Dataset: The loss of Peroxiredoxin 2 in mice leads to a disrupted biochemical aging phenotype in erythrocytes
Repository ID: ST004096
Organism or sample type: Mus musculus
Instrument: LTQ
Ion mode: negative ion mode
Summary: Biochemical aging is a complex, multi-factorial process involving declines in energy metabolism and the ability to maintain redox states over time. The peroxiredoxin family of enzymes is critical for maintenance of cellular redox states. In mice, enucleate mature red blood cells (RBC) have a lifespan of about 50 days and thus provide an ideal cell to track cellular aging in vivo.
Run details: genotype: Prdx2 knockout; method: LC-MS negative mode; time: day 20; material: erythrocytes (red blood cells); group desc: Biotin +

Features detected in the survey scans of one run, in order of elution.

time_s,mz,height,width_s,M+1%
356,461.4,6.2e3,10,-
356,808.7,5.4e3,8,-
356,194.1,4.8e3,16,-
356,687.9,4.5e3,6,-
356,849.3,4.4e3,2,-
356,140.3,3.8e3,17,-
356,457.3,3.6e3,8,-
356,377.3,3.5e3,6,-
356,608.1,3.5e3,5,-
356,434.5,2.8e3,2,-
356,904.4,2.7e3,4,-
357,691.9,9.9e3,5,72
357,460.4,9.3e3,4,-
357,679.5,8.3e3,3,-
357,419.7,7.6e3,8,-
357,429.5,5.4e3,3,-
357,380.4,4.9e3,15,-
357,767.3,4.6e3,9,52
357,465.3,4.5e3,7,-
357,280.3,4.4e3,31,-
357,376.3,4.1e3,11,-
357,830.6,4.0e3,3,-
357,656.3,1.8e3,4,-
357,677.8,1.0e4,6,-
357,250.3,9.3e3,11,-
357,337.3,7.4e3,2,-
357,828.4,6.9e3,3,-
357,460.9,6.4e3,5,-
357,721.5,6.4e3,5,-
357,444.4,5.4e3,3,-
357,706.8,4.0e3,9,-
357,358.6,3.8e3,6,-
357,361.4,2.6e3,8,-
357,407.2,1.1e4,3,-
357,661.8,9.0e3,22,-
357,731.6,7.3e3,21,-
357,877.6,5.7e3,3,-
357,387.0,5.6e3,4,-
357,890.3,4.8e3,4,-
357,778.5,4.6e3,4,-
357,663.8,4.5e3,4,-
357,624.7,3.9e3,14,-
357,806.3,3.8e3,8,-
357,668.3,3.0e3,4,-
357,642.3,2.8e3,5,-
358,212.2,1.0e4,4,-
358,506.7,9.8e3,8,-
358,354.5,9.1e3,2,-
358,144.3,8.5e3,7,-
358,872.3,6.8e3,6,-
358,291.3,6.7e3,2,-
358,781.0,6.2e3,3,-
358,882.0,4.0e3,6,-
358,864.5,3.4e3,4,-
358,593.6,3.2e3,10,-
358,432.3,3.2e3,5,-
358,532.9,1.4e3,5,-
358,692.4,1.2e4,17,59
358,148.2,8.5e3,21,-
358,907.1,5.3e3,3,-
358,829.5,4.9e3,5,-
358,392.9,4.3e3,2,-
358,236.4,4.1e3,11,-
358,394.4,3.9e3,11,-
358,909.7,3.4e3,9,-
358,827.5,3.2e3,2,-
358,266.3,3.1e3,17,-
358,305.3,2.7e3,10,-
359,720.7,1.1e4,5,-
359,420.5,9.0e3,17,-
359,838.1,8.5e3,6,-
359,766.4,8.3e3,9,-
359,412.9,7.0e3,5,-
359,622.7,6.1e3,8,-
359,595.8,5.1e3,6,-
359,905.7,5.0e3,2,-
359,126.2,4.9e3,17,-
359,724.8,4.3e3,3,-
359,854.5,4.2e3,6,-
359,258.4,4.2e3,3,-
359,504.5,3.0e3,4,-
359,640.4,2.3e3,5,-
359,878.7,2.2e3,8,-
359,368.5,9.4e3,4,-
359,399.1,9.0e3,8,-
359,596.4,5.9e3,3,-
359,467.5,5.5e3,2,-
359,654.6,5.4e3,3,-
359,424.4,4.7e3,4,-
359,370.5,3.6e3,10,-
359,216.9,3.6e3,4,-
359,868.1,3.2e3,7,-
359,704.7,3.0e3,5,-
359,402.2,2.9e3,8,-
360,823.2,8.9e3,15,-
360,400.9,8.1e3,4,-
360,507.5,6.9e3,8,-
360,554.2,6.3e3,2,-
360,839.5,5.5e3,5,-
360,592.4,5.3e3,3,-
360,458.8,4.5e3,3,-
360,274.3,4.0e3,8,-
360,908.5,3.8e3,4,-
360,216.3,3.7e3,11,-
360,382.4,3.6e3,2,-
360,667.7,2.8e3,2,-
360,289.3,2.5e3,6,-
360,425.3,2.4e3,2,-
360,526.3,2.2e3,3,-
360,292.1,1.9e3,3,-
360,847.5,8.5e3,8,-
360,392.6,7.1e3,6,-
360,708.7,4.5e3,3,-
360,495.6,2.8e3,4,-
360,209.1,1.0e4,3,-
360,690.5,8.1e3,6,-
360,500.0,7.9e3,2,32
360,400.4,7.8e3,10,-
360,270.4,7.2e3,5,-
360,418.4,6.1e3,17,-
360,805.5,5.1e3,4,-
360,474.3,4.6e3,5,-
360,383.5,4.5e3,10,-
360,651.6,4.5e3,8,-
360,456.3,4.4e3,3,-
360,393.3,3.6e3,6,-
360,842.6,3.6e3,3,-
360,306.4,2.7e3,2,-
361,518.5,8.8e3,14,-
361,461.5,7.3e3,2,-
361,419.5,6.4e3,6,-
361,639.3,4.4e3,3,-
361,913.7,3.6e3,6,-
361,437.7,3.3e3,4,-
361,485.4,2.8e3,3,-
361,491.0,2.6e3,5,-
361,188.2,6.3e3,17,-
361,696.6,4.5e3,4,-
361,521.6,3.2e3,5,-
361,218.1,3.2e3,4,-
361,701.7,1.9e3,2,-
361,894.0,1.7e3,2,-
362,678.3,1.0e4,3,-
362,793.7,5.2e3,3,-
362,724.0,4.7e3,4,-
362,824.3,4.5e3,7,-
362,391.7,4.2e3,3,-
362,408.2,3.7e3,5,-
362,258.3,2.9e3,6,-
362,609.7,2.8e3,4,-
362,677.4,1.1e4,4,-
362,201.2,7.9e3,10,-
362,708.9,7.8e3,3,-
362,662.8,7.6e3,4,-
362,477.4,7.3e3,3,-
362,111.1,7.2e3,11,-
362,786.4,7.0e3,8,-
362,375.2,6.5e3,3,-
362,264.3,6.1e3,12,-
362,689.6,5.6e3,4,-
362,840.2,5.0e3,3,-
362,582.6,4.8e3,15,-
362,466.6,3.3e3,5,-
362,336.7,2.8e3,2,-
362,462.7,2.5e3,8,-
362,898.4,2.1e3,6,-
363,134.2,1.1e4,50,-
363,352.4,7.4e3,7,-
363,338.6,6.0e3,9,-
363,160.1,5.3e3,28,-
363,637.6,4.9e3,13,-
363,272.3,4.8e3,5,-
363,363.4,4.7e3,7,-
363,707.7,4.6e3,2,-
363,433.4,4.4e3,5,-
363,872.0,3.8e3,2,-
363,809.2,3.4e3,3,-
363,247.2,3.3e3,17,-
363,807.4,3.2e3,4,-
363,263.3,2.9e3,19,-
363,574.5,2.6e3,3,-
363,359.2,7.7e3,9,-
363,262.3,6.3e3,5,-
363,903.5,6.3e3,3,-
363,423.6,4.1e3,4,-
363,583.5,3.8e3,8,-
363,877.9,3.6e3,6,-
363,385.5,3.3e3,5,-
363,494.9,3.0e3,13,-
363,234.2,2.9e3,3,-
363,828.4,2.4e3,2,-
363,844.2,1.0e4,12,-
363,693.8,8.1e3,9,-
363,805.2,7.1e3,4,80
363,883.2,6.7e3,3,-
363,422.5,3.9e3,8,-
363,687.5,3.8e3,4,-
363,595.4,3.3e3,3,-
363,455.7,3.2e3,4,-
364,261.3,1.1e4,3,-
